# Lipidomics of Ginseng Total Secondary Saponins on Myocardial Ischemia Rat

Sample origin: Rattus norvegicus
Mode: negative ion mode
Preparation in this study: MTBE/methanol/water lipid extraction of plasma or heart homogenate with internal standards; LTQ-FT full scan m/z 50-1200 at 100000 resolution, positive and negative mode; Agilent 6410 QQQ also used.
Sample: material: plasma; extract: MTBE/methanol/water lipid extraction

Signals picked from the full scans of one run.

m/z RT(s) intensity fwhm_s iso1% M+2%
489.326 585 3.2e3 7 - -
610.419 585 3.2e3 10 - -
600.390 585 2.8e3 9 - -
581.456 586 7.3e3 5 - -
1003.691 586 4.3e3 5 - -
966.664 586 3.9e3 10 - -
643.426 586 3.7e3 5 - -
950.677 586 3.6e3 20 - -
989.675 586 3.2e3 8 - -
1017.708 586 2.4e3 8 - -
541.335 587 2.0e3 15 - -
566.347 588 2.6e3 10 - -
730.371 589 1.0e4 4 - -
606.415 589 6.2e3 5 - -
747.361 589 4.8e3 4 - -
540.331 591 6.7e3 46 - -
609.490 591 4.7e3 5 - -
646.410 591 3.0e3 5 - -
637.397 592 4.6e3 5 - -
774.398 594 4.0e3 5 - -
463.290 595 3.2e3 5 - -
691.443 595 3.0e3 7 - -
570.369 596 1.6e3 23 - -
758.403 598 5.3e3 5 - -
748.374 599 6.8e3 5 46 -
712.398 599 2.7e3 5 - -
664.381 600 1.1e4 5 30 -
727.302 600 4.7e3 4 - -
613.384 601 4.0e3 7 - -
586.365 601 3.1e3 7 - -
690.397 607 3.3e3 7 - -
718.445 608 2.4e3 4 - -
782.379 609 2.6e3 4 - -
792.408 610 1.2e4 7 43 -
966.663 610 4.4e3 7 - -
722.462 610 4.1e3 8 29 -
600.390 610 3.0e3 21 - -
809.398 610 2.8e3 9 - -
511.474 611 1.4e4 7 39 -
939.643 611 4.9e3 5 - -
601.280 612 9.6e3 5 36 -
511.310 612 7.2e3 8 - -
721.545 612 6.1e3 4 - -
669.267 612 5.9e3 5 - -
953.600 612 3.6e3 4 - -
774.398 612 1.5e3 5 - -
931.618 613 1.1e4 5 55 -
523.264 613 4.7e3 5 - -
549.266 613 3.2e3 4 - -
477.028 613 3.1e3 12 - -
550.283 614 4.9e3 10 - -
628.413 614 1.6e3 17 - -
748.374 617 5.8e3 3 74 -
479.025 617 1.8e3 9 - -
845.405 618 8.7e3 5 - -
815.424 618 6.0e3 7 - -
540.272 618 4.3e3 5 - -
712.397 618 4.1e3 7 44 -
496.974 618 1.9e3 7 - -
648.425 619 1.2e4 7 32 -
730.408 619 6.0e3 7 - -
580.399 619 3.3e3 4 - -
1013.670 620 3.1e3 5 - -
613.521 621 7.7e3 4 - -
828.555 622 8.5e3 7 - -
742.500 622 5.3e3 22 - -
627.409 622 5.3e3 8 - -
939.644 622 4.2e3 5 49 -
967.666 622 2.2e3 4 - -
740.454 622 9.8e2 9 - -
585.487 623 4.8e3 7 - -
611.490 623 3.8e3 5 - -
740.476 623 2.8e3 16 - -
608.430 624 9.1e3 7 37 -
494.362 624 7.0e3 8 - -
521.266 624 2.4e3 7 - -
525.005 624 2.4e3 14 - -
610.410 625 7.8e3 5 - -
790.430 625 6.6e3 4 - -
807.419 625 4.7e3 3 - -
479.321 626 6.3e3 8 - -
492.347 626 4.6e3 5 - -
996.672 627 8.1e3 4 59 -
636.426 629 7.9e3 5 - -
524.278 629 3.3e3 4 - -
491.044 630 2.5e3 4 - -
541.335 631 2.1e3 15 - -
558.967 631 1.3e3 9 - -
716.393 632 2.3e3 4 - -
744.093 633 2.8e3 4 - -
744.066 633 2.7e3 4 - -
744.106 633 2.6e3 4 - -
760.514 633 2.5e3 28 - -
744.079 633 2.3e3 4 - -
778.344 633 2.1e3 4 - -
745.010 633 2.1e3 4 - -
744.854 633 2.1e3 4 138 -
743.973 633 1.9e3 7 - -
745.457 634 1.1e4 4 - -
634.446 634 9.4e3 5 35 -
757.402 634 7.4e3 6 64 -
745.358 634 7.3e3 4 18 -
758.440 634 6.7e3 5 54 -
744.647 634 5.4e3 4 - -
508.283 634 5.4e3 4 - -
744.640 634 5.4e3 4 - -
744.653 634 5.0e3 4 44 -
744.152 634 4.8e3 4 103 -
744.707 634 4.7e3 4 70 -
745.284 634 4.7e3 4 - -
744.086 634 4.5e3 4 138 -
744.172 634 4.4e3 4 106 -
744.099 634 4.3e3 4 134 -
744.179 634 4.3e3 4 118 -
744.727 634 4.3e3 4 - -
744.126 634 4.2e3 4 121 -
826.332 634 4.1e3 5 - -
744.159 634 4.0e3 4 117 -
744.701 634 4.0e3 5 - -
744.185 634 3.9e3 4 107 -
744.113 634 3.9e3 4 61 -
744.165 634 3.9e3 4 109 -
744.734 634 3.8e3 4 - -
744.714 634 3.8e3 4 86 -
744.741 634 3.8e3 4 107 -
744.801 634 3.7e3 4 137 -
744.047 634 3.6e3 4 59 -
744.821 634 3.5e3 4 138 -
744.834 634 3.5e3 4 78 -
744.754 634 3.5e3 4 87 -
744.869 634 3.4e3 4 - -
744.120 634 3.3e3 4 - -
744.145 634 3.3e3 4 - -
744.073 634 3.3e3 4 60 -
744.774 634 3.2e3 5 122 -
743.929 634 3.1e3 4 200 -
744.841 634 3.0e3 4 92 -
744.989 634 3.0e3 4 164 -
744.788 634 3.0e3 4 131 -
744.139 634 2.7e3 6 - -
746.404 634 2.7e3 4 - -
744.808 634 2.7e3 4 86 -
744.060 634 2.3e3 5 - -
406.206 634 1.9e3 9 - -
568.354 634 1.6e3 12 - -
743.901 634 1.4e3 4 - -
743.842 634 1.2e3 4 - -
762.400 635 1.3e3 7 - -
581.141 640 9.6e3 8 28 -
607.422 641 6.6e3 7 - -
493.336 641 4.8e3 5 - -
619.347 643 5.1e3 5 - -
591.464 643 2.8e3 16 - -
566.348 645 1.8e3 11 - -
692.412 646 6.3e3 5 53 -
748.411 646 3.9e3 4 - -
614.397 646 2.2e3 4 - -
758.441 646 1.5e3 7 - -
577.376 648 1.1e4 8 34 -
734.504 648 7.2e3 4 40 -
665.488 648 6.8e3 7 - -
718.429 649 7.3e3 5 - -
568.354 649 1.5e3 10 - -
541.335 650 1.6e3 12 - -
736.519 651 2.8e3 5 - -
758.440 655 3.0e3 4 - -
744.424 656 1.3e4 7 32 -
505.333 656 9.0e3 5 41 -
725.510 656 2.6e3 14 - -
627.409 657 6.0e3 9 - -
522.323 657 4.4e3 5 - -
743.599 657 3.2e3 4 - -
621.438 658 7.4e3 7 39 -
600.391 658 3.1e3 8 - -
676.456 658 2.7e3 10 - -
762.426 660 1.3e4 7 - -
789.445 660 4.3e3 7 - -
610.446 661 8.5e3 5 42 -
628.413 661 2.2e3 13 - -
483.264 662 2.1e3 7 - -
593.479 662 2.0e3 13 - -
636.462 663 6.8e3 5 - -
698.477 663 4.9e3 5 - -
419.296 664 1.0e4 4 - -
878.483 670 3.6e3 4 - -
895.473 671 2.1e3 4 - -
818.556 673 3.6e3 7 - -
588.332 674 1.8e3 22 - -
615.367 675 1.4e4 5 40 38
1159.793 675 1.2e4 3 68 -
664.368 675 1.1e4 8 31 -
852.458 675 1.0e4 4 41 -
715.365 675 9.9e3 8 40 -
717.519 675 8.1e3 5 44 -
637.349 675 7.9e3 8 - -
930.476 675 4.5e3 7 - -
783.353 675 4.0e3 4 - -
663.352 675 3.1e3 4 - -
691.483 675 1.9e3 12 - -
836.565 675 9.4e2 10 - -
